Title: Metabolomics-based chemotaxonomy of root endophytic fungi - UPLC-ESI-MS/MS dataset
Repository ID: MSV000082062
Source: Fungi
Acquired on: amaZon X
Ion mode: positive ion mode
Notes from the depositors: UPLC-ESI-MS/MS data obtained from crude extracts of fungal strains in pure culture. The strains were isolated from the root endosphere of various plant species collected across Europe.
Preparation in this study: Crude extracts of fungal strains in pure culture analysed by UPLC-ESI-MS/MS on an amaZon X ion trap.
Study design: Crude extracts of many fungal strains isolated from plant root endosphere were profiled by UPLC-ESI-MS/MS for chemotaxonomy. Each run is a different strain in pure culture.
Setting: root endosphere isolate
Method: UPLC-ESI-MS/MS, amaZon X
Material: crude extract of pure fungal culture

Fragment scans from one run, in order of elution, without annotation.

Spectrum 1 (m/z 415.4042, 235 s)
131.128 17
133.073 100
177.048 77
178.198 15
215.960 14
221.077 35
245.052 11
296.043 10
309.132 11
327.169 31
353.108 12
371.198 41
395.995 22
397.117 11

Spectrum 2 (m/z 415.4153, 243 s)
133.050 100
176.899 31
194.042 25
239.228 30
258.947 24
314.141 23
327.089 76
346.274 28
371.009 41
371.249 56
372.001 25
396.015 62
397.119 66
398.077 48

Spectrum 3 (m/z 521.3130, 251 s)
176.997 6
397.230 5
410.032 13
457.061 5
459.139 6
484.114 6
486.134 7
491.007 4
502.061 10
502.264 4
503.228 100
504.225 30
505.095 11
506.087 4

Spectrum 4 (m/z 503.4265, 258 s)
177.086 100
221.041 56
258.978 48
267.069 63
309.144 30
328.122 57
353.140 27
415.114 84
459.274 58
467.125 31
484.099 39
485.104 33
486.017 66
487.226 29

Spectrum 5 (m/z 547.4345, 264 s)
177.065 100
221.066 45
265.080 32
327.164 28
352.966 16
371.090 19
398.142 20
415.162 25
459.178 52
460.022 28
460.265 16
503.144 62
529.158 18
530.103 34

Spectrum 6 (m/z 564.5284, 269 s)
177.069 2
209.098 2
322.257 6
353.133 3
435.317 15
503.199 4
545.073 4
546.075 8
547.240 100
548.300 51
549.166 4

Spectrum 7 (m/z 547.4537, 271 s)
177.067 70
221.073 46
311.124 79
371.102 30
459.229 37
502.043 63
503.237 100
512.192 46
527.629 30
528.107 99
529.030 79
529.289 32
530.104 76
531.126 73

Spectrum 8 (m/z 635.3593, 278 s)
221.122 72
265.131 47
353.142 52
397.179 57
415.226 42
503.319 41
529.170 48
547.329 83
548.071 43
591.234 100
592.264 38
616.024 53
617.011 34
617.806 36

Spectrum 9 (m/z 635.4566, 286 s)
399.085 31
500.167 17
503.995 19
508.019 19
560.491 18
571.065 25
571.992 21
579.203 32
604.035 20
616.078 100
617.204 47
617.966 51
618.192 32
619.242 31

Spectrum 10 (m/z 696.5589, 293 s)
427.137 6
457.134 7
574.835 7
632.003 10
648.345 8
676.945 24
677.276 9
677.735 14
678.001 8
678.289 13
679.242 100
679.835 69
680.243 31
685.837 7

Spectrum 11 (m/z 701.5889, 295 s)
558.884 2
663.906 2
664.805 2
680.936 3
681.843 100
682.795 30
683.787 53
684.764 10

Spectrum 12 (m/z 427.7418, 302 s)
133.094 36
177.107 28
199.089 50
221.054 37
243.070 56
367.048 26
385.171 36
408.152 94
409.005 79
410.115 53
411.171 34
417.185 92
417.652 100
418.174 33

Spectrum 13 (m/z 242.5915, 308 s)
122.117 7
123.147 7
146.808 7
159.990 8
168.050 99
169.035 13
185.143 12
186.056 100
186.933 7
214.971 16
219.023 7
223.024 11
224.010 17
225.117 18

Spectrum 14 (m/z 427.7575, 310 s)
177.048 23
199.104 26
337.022 35
369.158 28
382.132 25
382.893 22
384.223 37
385.096 26
403.437 30
403.804 25
408.187 80
409.067 100
410.166 42
411.109 45

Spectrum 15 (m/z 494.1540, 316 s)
155.063 22
177.123 61
199.106 66
221.117 100
243.137 25
265.077 21
309.085 18
450.182 38
472.262 19
472.703 16
474.129 28
475.181 40
476.146 21
477.233 32

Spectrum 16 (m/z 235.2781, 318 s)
159.088 22
163.113 14
165.088 19
175.149 26
179.147 19
189.057 41
191.058 33
193.034 41
199.077 33
207.028 100
216.095 42
217.057 52
217.991 14
220.066 33

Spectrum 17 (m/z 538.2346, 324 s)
177.133 43
199.106 45
221.133 100
222.075 16
242.860 17
243.106 29
265.103 22
475.007 21
479.142 17
494.187 41
516.238 27
520.108 53
521.112 26
522.181 16

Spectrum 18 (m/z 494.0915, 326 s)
259.032 21
338.121 14
355.069 15
431.064 15
433.243 15
435.062 21
457.200 34
458.010 21
474.108 33
475.221 100
476.206 33
477.174 34
478.237 20
484.116 23

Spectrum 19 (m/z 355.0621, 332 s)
159.072 3
160.084 5
301.047 6
319.054 56
320.050 13
337.054 100
338.043 19

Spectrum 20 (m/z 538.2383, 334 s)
267.096 23
423.983 23
465.214 21
490.946 30
501.058 27
503.241 28
506.121 23
519.128 99
519.631 24
520.048 81
520.930 52
521.239 100
521.763 31
522.077 44

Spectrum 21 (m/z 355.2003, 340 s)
159.051 3
160.044 5
301.053 6
319.027 55
320.096 12
336.152 3
337.060 100
338.096 20

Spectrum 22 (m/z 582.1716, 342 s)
469.136 25
470.136 24
512.461 20
518.198 27
520.029 21
520.979 20
523.110 41
547.134 22
549.032 21
559.742 19
563.037 100
564.068 86
564.925 41
565.250 44

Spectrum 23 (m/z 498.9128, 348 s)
149.011 30
193.035 100
194.064 11
199.085 9
232.977 11
237.053 89
238.064 11
267.046 28
289.017 14
438.118 7
479.263 16
480.187 11
481.154 12
482.174 13

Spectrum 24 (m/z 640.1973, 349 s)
196.139 100
214.130 40
427.120 15
504.023 15
527.218 25
528.143 20
612.314 14
620.202 31
620.820 15
621.198 30
622.024 25
622.250 29
623.124 48
638.255 48

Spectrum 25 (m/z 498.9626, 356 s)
193.034 26
237.080 30
319.143 26
325.184 23
367.937 54
368.901 39
370.960 22
385.967 48
386.918 23
388.949 29
479.199 100
480.155 65
481.115 53
482.263 23

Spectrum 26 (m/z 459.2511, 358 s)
269.066 22
324.033 16
329.073 17
331.068 21
399.188 31
422.188 20
423.150 33
425.199 20
430.085 21
440.173 39
441.192 100
442.104 60
442.839 20
443.186 30

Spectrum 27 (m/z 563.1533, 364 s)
349.128 7
375.214 100
376.176 13
393.145 43
414.147 8
473.975 8
501.192 8
527.147 7
543.231 10
544.179 13
545.141 16
545.957 9
546.168 9
547.073 11

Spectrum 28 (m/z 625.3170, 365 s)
177.097 4
199.071 11
221.112 6
243.152 5
265.090 5
363.983 7
460.125 11
462.193 6
462.999 4
488.101 100
489.087 31
606.180 7
607.124 11
608.167 7

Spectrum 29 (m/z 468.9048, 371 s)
149.012 21
193.007 58
228.986 12
237.030 100
238.046 17
247.069 12
259.054 9
304.990 30
323.069 25
424.080 10
431.002 14
449.074 42
450.098 9
451.160 21

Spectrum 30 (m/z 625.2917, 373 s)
465.004 25
488.081 94
489.115 48
562.007 29
581.235 23
583.015 26
589.081 23
593.111 25
594.160 34
606.161 76
607.201 100
608.165 56
614.483 20
616.660 21

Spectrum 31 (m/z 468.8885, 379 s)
193.011 25
237.022 55
334.142 33
409.163 24
421.927 69
422.997 29
433.164 40
448.974 55
449.204 71
449.989 100
450.224 28
451.038 80
451.963 28
452.187 51

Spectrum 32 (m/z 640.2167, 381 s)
196.105 100
214.103 38
427.239 13
513.026 14
527.231 24
569.233 13
612.250 17
617.726 14
620.088 24
620.276 16
621.027 51
621.387 18
622.072 27
623.144 63

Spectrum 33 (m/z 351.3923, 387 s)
135.092 9
237.050 11
239.048 26
241.126 22
259.174 29
277.169 69
278.224 9
287.005 13
305.004 11
306.051 12
315.107 13
332.122 10
333.123 100
334.014 13

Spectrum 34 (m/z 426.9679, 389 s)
255.015 27
311.010 30
315.065 23
315.975 28
325.169 24
327.253 29
369.190 27
382.133 27
382.977 23
389.177 24
391.161 33
407.175 100
408.217 48
409.215 86

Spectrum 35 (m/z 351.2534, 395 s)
195.101 6
235.174 5
237.059 5
259.154 4
277.155 6
290.188 4
305.039 100
306.058 8
315.174 14
322.998 12
332.188 6
333.139 32
334.171 8
335.120 8

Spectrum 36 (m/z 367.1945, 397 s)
274.117 8
275.165 18
279.006 7
293.051 8
302.982 14
305.242 6
310.185 8
321.777 6
331.160 13
347.239 16
348.145 29
349.036 100
350.133 29
357.085 6

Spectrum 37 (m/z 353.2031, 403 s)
175.202 10
231.221 10
235.127 15
259.231 24
277.207 27
278.216 12
280.132 11
293.116 17
307.132 13
333.178 35
334.065 25
335.153 100
336.257 12
337.037 13

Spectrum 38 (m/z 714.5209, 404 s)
266.970 26
385.081 37
438.079 20
478.192 100
479.156 38
557.173 26
560.199 23
578.176 36
594.144 18
596.127 59
597.155 30
678.208 27
696.299 30
697.227 17

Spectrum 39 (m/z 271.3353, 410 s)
116.116 53
119.146 31
129.053 36
131.085 67
144.176 43
188.116 30
194.955 29
203.897 33
211.084 40
211.991 31
248.891 100
251.144 51
254.118 39
267.178 33

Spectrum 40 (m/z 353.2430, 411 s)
214.998 14
249.093 22
254.021 16
274.968 14
277.178 31
293.068 20
306.040 100
307.076 94
307.904 24
317.078 42
318.175 16
334.048 43
335.191 86
336.036 17

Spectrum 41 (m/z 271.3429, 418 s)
110.991 72
125.116 46
137.012 100
143.178 52
144.146 41
157.177 51
186.217 65
187.082 27
193.177 40
217.115 86
242.803 27
251.178 46
252.959 31
253.252 55

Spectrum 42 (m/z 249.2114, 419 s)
115.118 54
117.105 19
173.138 100
174.121 3
175.092 5
231.101 4

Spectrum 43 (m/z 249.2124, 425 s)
101.039 6
115.121 65
116.106 5
117.021 22
151.088 4
173.079 100
174.007 5
175.087 4
187.069 4
189.022 3
191.123 4
231.078 10
232.077 3
234.053 4

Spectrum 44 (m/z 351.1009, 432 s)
147.056 30
157.069 19
161.203 27
174.960 17
239.156 17
241.165 38
251.059 100
259.184 33
275.235 17
277.196 47
305.112 16
331.266 31
332.150 49
333.110 58

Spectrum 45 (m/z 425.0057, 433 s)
313.127 15
335.151 49
336.178 14
349.129 17
377.198 16
378.128 14
381.085 13
387.193 17
389.109 17
401.987 12
405.239 100
406.195 38
407.171 35
408.153 13

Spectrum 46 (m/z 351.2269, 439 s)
149.108 18
157.136 18
239.168 26
257.171 33
258.098 18
275.207 100
277.205 20
293.205 17
305.143 30
313.130 14
331.161 67
332.093 74
333.168 83
335.167 32

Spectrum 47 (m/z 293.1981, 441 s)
131.099 6
145.094 6
157.105 6
159.130 6
171.084 7
173.094 6
199.110 6
217.159 11
223.089 6
237.167 7
255.157 11
273.155 100
274.175 23
275.177 24

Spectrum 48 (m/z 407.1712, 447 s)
297.090 14
319.149 17
321.242 32
333.181 36
335.192 33
347.047 15
348.052 21
364.209 20
369.222 20
379.324 14
387.238 80
388.189 21
389.247 100
390.265 39

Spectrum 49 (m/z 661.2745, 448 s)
192.999 36
237.065 100
336.195 57
425.089 40
449.247 22
549.246 48
641.258 37
642.083 53
642.749 14
643.183 46
644.195 19
645.224 13
651.081 13
659.248 19

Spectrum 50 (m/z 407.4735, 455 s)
212.105 35
277.161 19
293.087 21
295.081 20
333.144 19
335.150 45
344.119 18
347.136 28
348.044 22
349.188 21
388.231 29
389.238 100
390.124 47
391.105 17

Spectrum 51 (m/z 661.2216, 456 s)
336.137 49
337.122 12
437.012 9
511.146 15
549.243 52
550.229 16
598.054 9
624.045 12
625.240 15
641.302 29
642.280 44
643.155 38
644.193 21
659.010 100

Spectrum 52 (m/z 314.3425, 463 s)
171.070 15
199.074 8
232.967 9
259.147 11
268.252 11
269.125 26
272.803 8
277.249 37
278.270 13
282.284 11
295.160 100
296.202 45
297.049 9
312.336 9

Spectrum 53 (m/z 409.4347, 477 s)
162.111 17
190.021 55
269.057 60
270.122 19
283.127 100
289.116 16
295.128 82
309.090 60
325.174 24
335.253 30
389.204 32
390.218 28
391.234 79
392.245 21

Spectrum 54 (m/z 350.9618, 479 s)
180.104 7
225.009 6
235.021 8
237.095 6
239.052 6
241.141 12
253.108 5
257.108 6
259.209 8
277.196 25
329.076 9
331.121 100
332.142 30
333.144 18

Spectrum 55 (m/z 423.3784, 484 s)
164.116 17
223.044 22
225.147 15
265.025 18
295.117 100
323.149 21
349.772 20
350.964 51
351.154 36
369.112 89
398.178 16
404.209 17
405.224 30
406.015 23

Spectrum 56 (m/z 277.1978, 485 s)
135.053 17
149.144 22
161.121 19
171.103 18
175.149 22
189.123 21
193.153 33
207.125 35
217.123 53
221.092 23
231.174 20
235.099 13
241.178 59
259.163 100

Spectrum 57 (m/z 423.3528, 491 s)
265.139 12
279.108 21
282.979 10
292.035 10
295.175 18
338.180 11
353.164 16
362.020 10
377.167 9
387.188 13
404.160 25
405.224 100
406.293 26
407.215 15

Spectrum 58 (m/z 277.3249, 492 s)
121.082 25
135.137 50
147.078 20
149.109 46
161.110 46
163.131 32
175.155 35
193.124 19
207.091 39
217.224 24
221.159 20
231.227 19
241.148 54
259.142 100

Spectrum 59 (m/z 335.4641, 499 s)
194.092 100
195.081 4
208.081 95
209.024 5
225.107 4
235.069 4
236.027 6
247.139 4
249.746 3
276.104 5
298.109 3
299.045 5
317.152 15
318.196 5

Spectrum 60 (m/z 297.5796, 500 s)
135.108 8
151.156 8
165.086 10
170.137 7
175.166 8
179.147 9
243.229 7
245.216 42
261.226 17
263.215 56
278.178 25
279.161 100
280.234 31
281.184 22
